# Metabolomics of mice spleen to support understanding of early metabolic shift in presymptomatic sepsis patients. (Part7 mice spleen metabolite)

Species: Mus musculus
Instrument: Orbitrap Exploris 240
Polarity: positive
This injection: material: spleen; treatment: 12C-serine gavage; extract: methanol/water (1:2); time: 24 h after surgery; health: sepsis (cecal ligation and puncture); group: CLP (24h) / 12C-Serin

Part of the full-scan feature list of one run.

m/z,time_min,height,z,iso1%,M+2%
596.564,5.05,2.1e5,-,-,-
153.066,5.05,2.1e5,-,-,-
712.086,5.05,1.8e5,-,-,-
711.920,5.05,1.7e5,-,-,-
307.044,5.06,1.3e6,-,-,-
412.249,5.06,7.0e5,2,42,-
638.410,5.06,6.0e5,-,-,-
540.848,5.06,5.7e5,2,58,-
274.176,5.06,5.5e5,-,-,-
258.145,5.06,5.2e5,1,14,-
310.176,5.06,5.1e5,1,18,-
201.123,5.07,1.1e6,-,-,-
217.118,5.07,5.8e5,-,-,-
417.246,5.07,3.2e5,1,21,-
492.334,5.07,3.1e5,2,44,-
587.352,5.07,2.5e5,2,69,-
437.267,5.07,2.5e5,-,-,-
427.266,5.09,1.6e6,2,43,-
345.225,5.09,7.9e5,-,-,-
391.719,5.09,5.0e5,2,38,-
272.694,5.09,3.6e5,-,-,-
307.122,5.09,3.2e5,-,-,-
544.382,5.09,2.0e5,-,-,-
603.767,5.09,2.0e5,-,-,-
314.091,5.10,1.2e6,2,26,-
223.118,5.10,9.4e5,1,11,-
630.998,5.10,8.6e5,3,95,-
437.772,5.10,5.6e5,2,53,-
402.271,5.10,5.6e5,1,20,-
245.100,5.10,4.3e5,1,11,-
627.175,5.10,3.9e5,-,-,-
292.184,5.10,2.2e5,-,-,-
269.113,5.11,6.0e5,-,-,-
359.265,5.11,3.9e5,-,-,-
446.236,5.11,2.7e5,-,-,-
529.273,5.11,2.4e5,-,-,-
454.242,5.11,2.2e5,-,-,-
303.166,5.11,2.0e5,-,-,-
374.240,5.11,2.0e5,-,-,-
189.123,5.12,1.5e6,-,-,-
